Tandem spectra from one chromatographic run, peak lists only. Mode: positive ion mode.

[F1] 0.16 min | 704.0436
602.022   0.139,
622.040   0.042,
644.010   1.000,
645.010   0.242

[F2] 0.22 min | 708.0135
84.912   0.233,
86.909   0.106,
122.924   0.843,
124.922   0.076,
190.911   0.072,
206.886   1.000,
208.885   0.102,
236.904   0.261,
238.904   0.060,
258.897   0.062,
274.873   0.157,
290.847   0.635,
292.846   0.098,
296.870   0.049,
320.868   0.204,
322.864   0.054,
336.849   0.177,
338.841   0.040,
340.841   0.044,
426.825   0.043,
602.028   0.082,
689.995   0.042

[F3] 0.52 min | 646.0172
622.022   0.044,
643.247   0.111,
644.010   1.000

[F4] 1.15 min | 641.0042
602.022   1.000

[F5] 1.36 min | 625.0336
393.972   0.023,
455.987   0.021,
475.996   0.026,
477.989   0.041,
540.006   0.110,
558.017   0.035,
622.029   1.000,
623.032   0.168

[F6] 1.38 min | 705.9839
602.025   0.114,
622.035   0.035,
644.010   1.000,
645.020   0.067,
705.980   0.189

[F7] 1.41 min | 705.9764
602.023   0.189,
603.021   0.094,
622.020   0.103,
644.010   1.000,
645.014   0.083,
685.966   0.051,
705.981   0.436

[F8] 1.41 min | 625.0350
393.971   0.028,
455.989   0.021,
475.993   0.026,
477.990   0.045,
540.006   0.121,
558.016   0.040,
622.028   1.000,
623.031   0.174

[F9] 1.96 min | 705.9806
602.020   0.110,
644.010   1.000,
645.009   0.122,
646.013   0.044,
705.978   0.411

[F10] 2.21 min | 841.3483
97.028   0.110,
101.062   0.055,
139.079   0.071,
143.071   1.000,
144.074   0.085,
161.082   0.190,
165.074   0.106,
169.086   0.057,
183.088   0.100,
185.082   0.163,
186.085   0.074,
203.093   0.400,
221.102   0.135,
223.092   0.072,
243.118   0.060,
261.129   0.076,
383.153   0.065,
622.020   0.065,
644.005   0.107

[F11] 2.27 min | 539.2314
359.167   0.022,
393.967   0.025,
479.202   0.039,
521.219   0.059,
522.237   0.027,
539.230   1.000

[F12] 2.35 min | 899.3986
97.028   0.065,
101.062   0.059,
111.043   0.061,
113.059   0.039,
117.053   0.036,
119.072   0.045,
143.071   1.000,
161.081   0.204,
167.070   0.057,
183.085   0.066,
185.081   0.416,
186.084   0.033,
203.091   0.231,
204.097   0.032,
221.103   0.175,
243.124   0.095,
244.127   0.029,
261.133   0.134,
262.133   0.038,
279.143   0.143,
280.148   0.057,
369.149   0.028

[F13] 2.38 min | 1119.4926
87.042   0.045,
97.030   0.049,
113.057   0.056,
127.039   0.074,
143.070   1.000,
144.076   0.057,
145.050   0.052,
161.081   0.106,
183.091   0.047,
185.081   0.184,
186.086   0.053,
203.092   0.402,
204.104   0.046,
221.101   0.295,
243.122   0.130,
261.134   0.100,
279.139   0.245,
280.148   0.111,
337.188   0.129,
338.191   0.065,
644.025   0.045

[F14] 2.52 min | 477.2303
195.108   0.033,
474.200   0.102,
475.217   0.038,
477.230   1.000

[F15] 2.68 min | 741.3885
133.086   0.026,
177.110   0.011,
431.135   0.009,
523.275   0.007,
741.386   1.000

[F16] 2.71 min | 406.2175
89.060   0.034,
133.085   0.037,
145.018   0.012,
149.012   0.007,
161.066   0.018,
166.090   0.007,
174.074   0.007,
177.113   0.014,
189.044   0.019,
196.086   0.007,
207.053   0.008,
233.071   0.025,
234.074   0.007,
240.111   0.009,
249.116   0.007,
277.096   0.026,
381.697   0.007,
403.211   0.025,
403.710   0.050,
404.205   0.038,
404.709   0.012,
406.217   1.000

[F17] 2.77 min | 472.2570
89.060   0.035,
102.067   0.006,
124.081   0.007,
133.086   0.046,
144.077   0.011,
177.113   0.019,
189.044   0.009,
233.070   0.008,
277.096   0.008,
469.248   0.045,
469.749   0.024,
470.241   0.018,
470.747   0.009,
472.257   1.000

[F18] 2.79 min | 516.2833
89.060   0.021,
133.086   0.028,
144.078   0.010,
177.112   0.011,
513.274   0.024,
513.777   0.020,
514.271   0.015,
516.283   1.000

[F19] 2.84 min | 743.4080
87.046   0.033,
89.060   0.064,
131.068   0.016,
133.086   0.210,
151.041   0.025,
155.072   0.023,
177.112   0.028,
349.185   0.018,
365.134   0.020,
382.904   0.016,
383.148   0.314,
384.149   0.070,
437.233   0.017,
481.263   0.024,
622.037   0.017,
700.391   0.019,
740.392   0.114,
740.899   0.049,
741.054   0.016,
741.396   0.068,
741.891   0.019,
743.403   1.000

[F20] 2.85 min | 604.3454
89.062   0.031,
102.070   0.009,
124.083   0.007,
133.088   0.050,
144.079   0.010,
155.103   0.005,
177.115   0.023,
221.142   0.005,
601.335   0.019,
601.838   0.011,
602.333   0.008,
604.344   1.000

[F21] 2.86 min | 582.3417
73.031   0.060,
80.056   0.080,
87.047   0.101,
89.061   0.899,
102.069   0.146,
124.083   0.228,
133.088   1.000,
134.092   0.113,
155.102   0.127,
166.092   0.071,
177.115   0.384,
221.143   0.084,
233.074   0.061,
481.270   0.064,
525.299   0.105,
558.026   0.081,
561.974   0.197,
562.315   0.108,
567.297   0.060,
567.628   0.060,
579.328   0.081,
579.824   0.065

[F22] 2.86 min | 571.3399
87.047   0.122,
89.061   0.668,
102.069   0.083,
111.045   0.106,
133.088   1.000,
144.080   0.281,
166.093   0.112,
177.115   0.371,
188.106   0.075,
217.107   0.110,
221.141   0.164,
243.127   0.091,
331.177   0.077,
349.194   0.158,
393.214   0.130,
437.242   0.177,
481.275   0.206,
482.270   0.086,
525.294   0.228,
547.298   0.180,
568.313   0.132,
569.321   0.227

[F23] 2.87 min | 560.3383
87.046   0.206,
89.061   0.962,
102.069   0.153,
124.081   0.210,
133.088   1.000,
134.090   0.157,
151.040   0.147,
155.104   0.150,
166.092   0.133,
177.113   0.261,
199.097   0.181,
259.093   0.145,
305.167   0.147,
349.190   0.246,
393.218   0.180,
419.225   0.136,
437.242   0.304,
463.251   0.137,
481.267   0.210,
482.282   0.155,
525.296   0.288,
557.321   0.209

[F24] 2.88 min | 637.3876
87.046   0.106,
89.062   0.653,
117.095   0.066,
133.089   1.000,
144.080   0.455,
166.094   0.238,
175.103   0.062,
177.117   0.641,
178.122   0.073,
188.109   0.172,
221.145   0.163,
525.301   0.076,
569.327   0.074,
604.351   0.117,
604.852   0.111,
626.005   0.060,
633.855   0.335,
634.021   0.062,
634.358   0.386,
634.860   0.102,
635.358   0.437,
635.691   0.375

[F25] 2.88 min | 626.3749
89.062   0.099,
102.070   0.036,
124.084   0.026,
133.090   0.145,
177.117   0.042,
301.167   0.022,
343.173   0.031,
344.180   0.065,
457.004   0.023,
468.262   0.181,
469.266   0.052,
477.009   0.021,
479.004   0.036,
540.022   0.039,
541.021   0.091,
542.023   0.031,
559.032   0.036,
593.348   0.164,
594.354   0.066,
622.044   0.054,
623.047   1.000,
624.050   0.292

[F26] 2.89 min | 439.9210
73.032   0.408,
87.046   0.116,
89.063   0.913,
102.071   0.213,
117.094   0.129,
131.075   0.161,
133.090   1.000,
144.082   0.237,
151.042   0.319,
177.117   0.726,
189.048   0.132,
207.060   0.115,
218.105   0.120,
221.143   0.182,
233.074   0.141,
251.087   0.255,
287.153   0.145,
349.196   0.237,
437.246   0.182,
437.908   0.649,
438.244   0.246,
439.915   0.956

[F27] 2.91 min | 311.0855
92.051   0.162,
108.046   0.360,
109.050   0.021,
127.053   0.032,
141.055   0.036,
154.063   0.093,
155.071   0.068,
156.014   0.405,
156.079   1.000,
157.016   0.026,
157.082   0.060,
173.061   0.084,
218.026   0.104,
230.084   0.043,
245.107   0.131,
311.086   0.198

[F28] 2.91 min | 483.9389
73.030   0.074,
89.061   0.487,
102.070   0.137,
124.083   0.134,
133.088   0.526,
144.079   0.140,
146.096   0.047,
166.092   0.050,
177.115   0.273,
221.142   0.064,
233.073   0.060,
277.098   0.061,
349.187   0.067,
393.215   0.076,
437.240   0.071,
481.269   0.077,
481.931   0.311,
482.265   0.236,
483.938   1.000

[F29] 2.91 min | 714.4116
80.057   0.006,
87.046   0.012,
89.061   0.056,
102.069   0.021,
124.083   0.023,
131.074   0.007,
133.088   0.111,
134.090   0.007,
144.079   0.014,
146.095   0.009,
155.103   0.010,
166.093   0.010,
177.115   0.045,
188.107   0.007,
221.141   0.010,
311.084   0.012,
355.053   0.007,
711.399   0.020,
711.903   0.022,
712.404   0.014,
712.900   0.006,
714.410   1.000

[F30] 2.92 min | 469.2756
73.030   0.289,
80.057   0.213,
89.062   0.885,
102.070   0.399,
103.042   0.134,
124.080   0.235,
133.088   0.869,
144.079   0.244,
146.097   0.296,
166.090   0.173,
177.115   0.551,
180.105   1.000,
207.057   0.169,
221.143   0.143,
251.088   0.134,
317.124   0.206,
343.132   0.199,
347.163   0.156,
385.054   0.218,
393.215   0.166,
437.239   0.200,
467.255   0.750
